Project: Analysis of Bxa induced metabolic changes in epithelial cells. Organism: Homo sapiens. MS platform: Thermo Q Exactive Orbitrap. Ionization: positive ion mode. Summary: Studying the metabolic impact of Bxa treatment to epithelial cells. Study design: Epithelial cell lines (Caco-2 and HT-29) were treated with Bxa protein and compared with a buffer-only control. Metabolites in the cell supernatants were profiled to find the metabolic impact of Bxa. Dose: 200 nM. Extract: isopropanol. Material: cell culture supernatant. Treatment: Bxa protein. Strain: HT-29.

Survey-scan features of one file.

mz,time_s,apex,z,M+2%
119.089,453,4.5e5,1,-
118.086,453,6.9e6,1,-
126.136,453,6.6e5,1,-
170.100,453,3.5e5,1,-
80.131,453,3.2e5,1,-
126.136,454,6.0e5,1,-
132.102,456,4.4e5,1,-
430.914,456,5.6e5,1,-
498.902,456,3.2e5,-,-
214.090,457,1.1e6,-,-
198.185,457,2.7e5,-,-
170.081,458,1.6e6,-,-
90.977,458,3.7e5,1,-
90.977,459,3.5e5,-,-
288.290,459,3.1e5,1,2
281.994,460,2.5e5,1,-
214.006,460,2.4e5,1,-
192.024,460,4.1e5,1,-
242.926,461,7.2e5,1,7
297.968,461,2.3e5,1,7
148.060,461,1.2e6,1,1
130.050,461,3.0e5,1,-
229.980,461,2.9e5,1,7
122.924,461,1.5e6,-,-
207.998,461,4.3e5,1,8
180.003,461,4.0e5,-,-
313.942,461,2.4e5,1,11
258.900,462,8.1e5,1,15
245.954,462,3.4e5,1,13
329.916,462,2.0e5,1,20
223.972,462,3.8e5,1,16
342.861,462,2.6e5,1,20
261.928,462,2.4e5,1,19
274.874,462,1.7e6,1,22
190.912,462,6.2e5,1,15
358.835,462,3.9e5,1,33
426.823,462,2.8e5,1,27
442.797,463,3.1e5,1,34
195.977,463,3.9e6,-,-
122.924,463,2.2e6,1,16
290.848,463,1.5e6,1,29
206.886,463,1.3e6,1,22
120.065,463,1.4e6,-,-
122.925,464,2.0e6,-,-
279.939,464,7.2e5,1,23
363.900,464,4.8e5,1,26
431.888,464,2.9e5,1,27
347.927,464,7.2e5,1,21
524.372,464,4.5e5,1,5
195.977,464,4.5e6,1,15
562.328,464,7.8e5,1,5
352.992,464,5.9e5,1,18
263.965,464,4.5e5,1,14
180.003,465,1.7e6,1,7
337.018,465,5.6e5,1,13
331.953,465,4.7e5,1,13
102.055,465,3.4e5,1,-
420.979,465,3.2e5,1,19
74.060,465,2.5e5,-,-
120.065,465,1.6e6,1,1
405.005,465,2.2e5,1,12
321.044,465,2.1e5,1,7
164.029,466,2.9e5,1,-
560.312,467,7.5e5,1,5
522.356,467,5.1e5,1,4
181.962,467,6.0e5,1,14
297.058,468,5.3e5,1,10
194.102,468,3.0e5,1,-
165.988,468,6.3e5,1,7
246.170,469,7.7e5,1,-
106.050,469,4.7e5,1,-
150.014,469,3.3e5,1,-
534.296,471,1.5e6,1,6
496.340,471,1.6e6,1,4
518.322,472,5.5e5,1,4
285.968,473,2.1e5,1,6
134.019,474,7.8e5,-,-
329.010,475,4.7e5,1,-
149.993,475,3.8e5,1,7
261.023,475,2.9e5,-,-
134.019,475,1.0e6,-,-
245.049,475,5.0e5,1,-
372.052,475,3.1e5,-,-
90.055,475,2.3e6,1,-
335.106,475,6.6e5,1,4
90.055,476,2.1e6,1,-
313.036,476,5.7e5,1,1
356.078,476,5.5e5,1,-
269.994,477,3.4e5,1,-
346.010,478,6.0e5,1,2
198.185,480,3.0e5,-,-
132.066,481,2.6e5,1,-
232.154,481,2.8e6,1,1
263.096,481,2.0e5,1,-
285.005,483,3.8e5,1,-
300.979,483,2.4e5,1,8
330.005,483,2.2e5,1,8
314.031,483,6.2e5,1,1
120.003,483,3.2e5,1,-
196.170,485,2.2e5,-,-
456.106,486,2.0e5,1,-
130.050,486,1.2e6,-,-
147.076,486,2.5e6,-,-
527.143,486,8.5e5,1,1
359.092,486,5.7e5,1,1
695.194,486,2.3e5,1,2
543.117,486,2.1e5,1,6
375.066,486,2.0e5,1,9
191.040,487,8.2e5,1,-
207.014,487,3.0e5,1,7
169.058,487,3.2e6,-,-
84.044,487,1.1e6,-,-
147.076,488,1.8e7,-,-
185.032,488,1.9e6,1,8
167.022,488,2.3e5,-,-
84.044,488,1.6e6,1,-
148.079,489,2.1e6,-,-
131.053,489,1.8e6,1,1
84.044,490,3.7e6,1,-
147.076,490,4.1e7,-,-
130.050,490,3.1e7,1,1
169.058,490,5.7e6,-,-
131.053,490,1.8e6,1,1
152.032,490,8.3e5,-,-
101.071,490,5.7e5,1,-
149.080,490,2.4e5,-,-
84.044,490,3.7e6,1,-
151.048,490,1.1e6,1,-
84.044,491,3.4e6,1,-
170.062,491,3.0e5,-,-
116.071,492,2.4e6,-,-
132.102,492,2.5e5,-,-
203.139,492,2.1e5,1,-
337.110,492,3.0e5,1,-
315.128,492,2.3e5,1,-
167.022,492,2.3e5,-,-
147.076,493,1.8e7,1,-
116.070,493,2.7e6,-,-
116.070,494,4.0e6,1,-
70.065,494,2.5e5,1,-
117.074,494,2.4e5,1,-
132.102,496,2.1e5,-,-
198.185,496,2.7e5,-,-
170.081,497,5.3e5,1,1
248.170,497,3.8e5,1,6
124.087,497,3.5e5,1,-
118.086,497,2.0e5,-,-
247.167,498,2.9e6,-,-
104.107,498,1.4e6,-,-
288.290,498,2.8e5,-,-
218.139,498,3.2e6,1,1
104.107,498,2.4e6,-,-
132.102,498,2.2e5,-,-
138.074,500,3.0e5,1,-
137.071,500,4.2e6,1,-
124.087,500,2.6e5,-,-
104.107,501,1.7e7,1,-
105.110,502,1.7e6,1,-
104.107,503,2.4e7,1,-
132.077,503,3.5e6,-,-
104.107,504,2.0e7,1,-
132.077,504,4.7e6,1,-
263.146,504,3.0e5,1,-
104.107,505,1.2e7,1,-
132.077,505,4.8e6,1,-
285.128,505,3.2e5,1,-
154.059,505,7.4e5,1,-
136.048,505,4.1e5,1,-
170.033,505,3.0e5,1,7
198.185,505,2.3e5,-,-
501.166,506,4.7e5,1,-
218.113,507,3.3e7,-,-
240.095,507,1.5e7,-,-
184.060,507,2.1e5,-,-
218.113,509,6.8e7,1,1
435.220,509,1.2e7,1,2
201.087,509,3.0e6,1,1
147.076,509,1.6e6,1,-
130.050,509,1.3e6,1,-
200.103,509,4.7e5,1,-
219.111,509,3.7e5,1,10
184.060,509,3.7e5,1,-
240.095,509,1.8e7,1,-
457.202,509,7.5e6,1,2
256.070,509,6.3e6,1,8
176.103,509,2.8e5,1,-
479.184,510,3.7e5,-,-
132.077,511,2.3e5,-,-
501.166,512,7.4e5,1,2
262.078,512,3.6e5,1,-
620.710,512,2.5e5,2,-
104.107,513,8.1e5,-,-
198.185,513,3.1e5,-,-
170.081,515,4.9e5,-,-
132.102,515,2.1e5,-,-
198.185,515,3.2e5,-,-
349.018,517,5.4e5,1,36
184.986,517,3.1e5,1,-
184.986,518,3.1e5,1,45
198.185,518,3.3e5,-,-
